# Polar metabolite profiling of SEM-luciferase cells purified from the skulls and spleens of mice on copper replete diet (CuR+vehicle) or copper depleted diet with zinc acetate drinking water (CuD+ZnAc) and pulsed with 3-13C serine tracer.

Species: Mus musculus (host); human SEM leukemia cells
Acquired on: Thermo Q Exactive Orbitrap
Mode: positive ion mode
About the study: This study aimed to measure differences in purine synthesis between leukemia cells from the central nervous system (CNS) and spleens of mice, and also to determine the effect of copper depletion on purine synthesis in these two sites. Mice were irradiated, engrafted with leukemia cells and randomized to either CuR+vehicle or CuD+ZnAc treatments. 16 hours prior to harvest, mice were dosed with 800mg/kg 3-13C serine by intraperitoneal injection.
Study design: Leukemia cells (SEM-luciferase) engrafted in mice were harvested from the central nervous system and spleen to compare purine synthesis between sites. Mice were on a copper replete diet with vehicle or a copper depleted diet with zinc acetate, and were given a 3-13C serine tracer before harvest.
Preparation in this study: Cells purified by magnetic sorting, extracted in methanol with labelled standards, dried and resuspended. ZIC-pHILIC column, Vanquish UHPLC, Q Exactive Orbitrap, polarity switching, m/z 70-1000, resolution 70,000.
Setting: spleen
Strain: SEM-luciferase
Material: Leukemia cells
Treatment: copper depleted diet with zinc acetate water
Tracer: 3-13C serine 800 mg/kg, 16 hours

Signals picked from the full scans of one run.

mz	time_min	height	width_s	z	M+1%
770.530	4.57	1.6e5	14	-	-
155.081	4.57	1.5e5	43	-	-
302.220	4.57	1.1e5	16	-	-
142.086	4.57	9.6e4	16	-	-
194.084	4.59	3.6e5	14	-	-
750.374	4.59	3.4e5	30	-	-
283.028	4.59	3.1e5	15	-	-
138.121	4.59	1.7e5	41	-	-
347.080	4.59	1.6e5	16	-	-
200.183	4.59	1.4e5	17	-	-
384.291	4.59	1.4e5	47	-	-
132.065	4.59	1.3e5	33	-	-
141.123	4.59	1.3e5	25	-	-
232.077	4.59	1.2e5	22	-	-
173.128	4.59	1.2e5	23	-	-
132.096	4.59	1.2e5	8	-	-
222.145	4.59	1.1e5	11	-	-
112.086	4.61	6.8e5	14	-	-
491.953	4.61	6.5e5	36	-	-
162.075	4.61	6.1e5	22	-	-
364.971	4.61	4.7e5	26	-	-
90.547	4.61	4.5e5	29	-	-
204.085	4.61	4.4e5	63	-	-
90.546	4.61	3.6e5	30	-	-
319.006	4.61	3.0e5	13	-	-
560.012	4.61	3.0e5	17	-	-
388.234	4.61	2.6e5	24	-	-
154.049	4.61	2.6e5	53	-	-
621.406	4.61	2.5e5	26	-	-
543.998	4.61	2.3e5	22	-	-
728.525	4.61	1.6e5	10	-	-
254.205	4.61	1.5e5	26	-	-
355.323	4.61	1.4e5	20	-	-
173.132	4.61	1.4e5	16	-	-
792.522	4.61	1.3e5	14	-	-
90.659	4.61	1.3e5	24	-	-
795.577	4.61	1.2e5	22	-	-
163.097	4.61	1.2e5	10	-	-
420.127	4.61	1.2e5	9	-	-
85.076	4.63	6.7e5	8	-	-
830.876	4.63	5.7e5	24	-	-
708.453	4.63	3.6e5	80	1	38
528.040	4.63	3.6e5	16	-	-
846.875	4.63	2.2e5	21	-	-
477.921	4.63	2.0e5	24	-	-
459.043	4.63	1.7e5	9	-	-
832.874	4.63	1.7e5	33	-	-
368.406	4.63	1.6e5	67	-	-
256.169	4.63	1.4e5	9	-	-
556.408	4.63	1.4e5	18	-	-
149.063	4.63	1.3e5	21	-	-
182.080	4.63	1.1e5	32	-	-
188.127	4.63	9.0e4	23	-	-
763.568	4.64	1.8e5	22	-	-
177.057	4.64	1.7e5	13	-	-
419.090	4.64	1.5e5	13	-	-
339.010	4.64	1.4e5	11	-	-
157.133	4.64	1.4e5	24	-	-
350.994	4.66	2.9e5	20	-	-
207.015	4.66	2.5e5	40	-	-
193.001	4.66	2.2e5	30	-	-
432.254	4.66	2.2e5	21	-	-
124.039	4.66	1.8e5	34	-	-
234.144	4.66	1.6e5	43	-	-
118.077	4.68	3.8e5	22	-	-
818.899	4.68	3.3e5	32	-	-
752.484	4.68	2.6e5	75	-	-
130.086	4.68	2.4e5	28	-	-
535.057	4.68	2.3e5	23	-	-
831.878	4.68	2.2e5	41	-	-
496.908	4.68	2.0e5	34	-	-
118.072	4.68	2.0e5	16	-	-
270.307	4.68	1.6e5	32	-	-
332.317	4.68	1.6e5	36	-	-
427.141	4.68	1.4e5	17	-	-
333.285	4.68	1.3e5	30	-	-
102.054	4.70	7.6e5	32	-	-
231.093	4.70	2.8e5	37	-	-
751.378	4.70	1.6e5	20	-	-
752.373	4.70	1.6e5	18	-	-
238.085	4.70	1.3e5	83	-	-
295.142	4.70	1.2e5	10	-	-
269.080	4.70	1.2e5	15	-	-
101.070	4.72	5.8e5	20	-	-
73.076	4.72	5.7e5	5	-	-
264.072	4.72	3.9e5	23	-	-
97.076	4.72	3.7e5	14	-	-
140.081	4.72	2.8e5	31	-	-
451.910	4.72	2.5e5	38	-	-
131.081	4.72	2.0e5	33	-	-
658.475	4.72	1.6e5	29	-	-
244.148	4.72	1.2e5	11	-	-
227.136	4.72	1.2e5	7	-	-
87.099	4.74	3.7e5	24	-	-
300.190	4.74	3.1e5	183	-	-
91.106	4.74	2.2e5	25	-	-
358.351	4.74	2.2e5	80	-	-
111.055	4.74	1.7e5	33	-	-
567.029	4.74	1.7e5	15	-	-
445.151	4.74	1.6e5	8	-	-
199.143	4.74	1.4e5	17	-	-
796.510	4.74	1.4e5	75	-	-
228.227	4.74	1.4e5	100	-	-
165.113	4.74	1.4e5	17	-	-
142.049	4.74	9.3e4	9	-	-
844.407	4.76	5.8e5	87	1	63
831.429	4.76	2.5e5	43	-	-
140.068	4.76	2.0e5	13	-	-
137.064	4.76	1.7e5	49	-	-
210.194	4.76	1.3e5	8	-	-
118.051	4.78	6.2e5	14	-	-
466.878	4.78	3.8e5	17	-	-
122.071	4.78	3.1e5	21	-	-
289.062	4.78	2.8e5	8	-	-
452.903	4.78	2.2e5	17	-	-
533.353	4.78	2.2e5	30	-	-
136.086	4.78	2.1e5	14	-	-
235.160	4.78	1.8e5	11	-	-
137.082	4.78	1.8e5	14	-	-
811.636	4.78	1.7e5	14	-	-
356.263	4.78	1.7e5	26	-	-
309.053	4.78	1.6e5	14	-	-
116.107	4.78	1.2e5	22	-	-
356.151	4.78	1.1e5	7	-	-
237.191	4.80	6.4e5	75	1	19
267.076	4.80	2.6e5	55	-	-
119.092	4.80	2.2e5	17	-	-
512.382	4.80	1.8e5	48	-	-
192.159	4.80	1.7e5	29	-	-
95.060	4.80	1.5e5	59	-	-
285.048	4.80	1.2e5	17	-	-
156.101	4.80	1.1e5	15	-	-
615.453	4.80	1.1e5	7	-	-
571.993	4.80	1.1e5	5	-	-
84.063	4.80	1.0e5	48	-	-
814.656	4.82	1.4e5	28	-	-
184.132	4.82	1.2e5	23	-	-
128.101	4.82	1.1e5	8	-	-
163.132	4.82	1.0e5	82	-	-
118.093	4.84	4.3e5	16	-	-
213.096	4.84	1.4e5	17	-	-
483.379	4.84	1.4e5	57	-	-
190.107	4.84	1.3e5	45	-	-
476.277	4.84	1.1e5	28	-	-
155.081	4.86	1.6e5	13	-	-
121.083	4.86	1.3e5	20	-	-
163.074	4.86	9.6e4	9	-	-
129.104	4.87	6.2e5	18	-	-
136.039	4.87	3.1e5	107	-	-
192.137	4.87	2.7e5	40	-	-
377.307	4.87	1.4e5	37	-	-
421.312	4.87	1.3e5	60	-	-
210.110	4.87	1.2e5	8	-	-
142.086	4.87	1.1e5	7	-	-
830.426	4.89	5.0e5	43	-	-
144.080	4.89	4.2e5	14	-	-
370.312	4.89	1.7e5	48	-	-
174.127	4.89	1.5e5	71	-	-
147.076	4.89	1.4e5	45	-	-
191.142	4.89	1.4e5	33	-	-
250.982	4.89	1.2e5	23	-	-
244.082	4.89	1.2e5	13	-	-
527.401	4.89	1.1e5	14	-	-
214.142	4.89	1.0e5	7	-	-
484.224	4.89	1.0e5	16	-	-
173.132	4.89	9.9e4	8	-	-
212.126	4.89	9.9e4	10	-	-
151.057	4.91	1.4e5	22	-	-
170.059	4.91	1.2e5	20	-	-
149.059	4.91	1.1e5	17	-	-
159.091	4.93	3.3e5	20	-	-
156.066	4.93	1.1e5	17	-	-
770.531	4.93	1.1e5	20	-	-
146.059	4.95	5.7e5	20	-	-
119.083	4.95	4.4e5	7	-	-
396.177	4.95	2.4e5	92	-	-
140.044	4.95	2.3e5	21	-	-
166.052	4.95	1.6e5	15	-	-
141.065	4.95	1.6e5	10	-	-
414.006	4.95	1.5e5	12	-	-
210.183	4.95	1.2e5	9	-	-
709.458	4.95	1.1e5	70	-	-
273.246	4.95	1.1e5	58	-	-
395.334	4.95	1.0e5	15	-	-
164.091	4.95	9.7e4	12	-	-
156.079	4.95	9.0e4	15	-	-
155.068	4.97	8.0e5	21	-	-
109.063	4.97	7.7e5	21	-	-
157.071	4.97	2.1e5	17	-	-
198.103	4.97	2.0e5	17	-	-
132.080	4.97	1.5e5	20	-	-
86.060	4.97	1.3e5	52	-	-
155.074	4.97	1.3e5	16	-	-
217.101	4.97	1.1e5	42	-	-
244.148	4.97	1.1e5	68	-	-
269.099	4.97	9.7e4	10	-	-
326.994	4.97	9.3e4	5	-	-
502.213	4.97	9.2e4	23	-	-
166.107	4.99	2.4e5	18	-	-
215.128	4.99	1.7e5	14	-	-
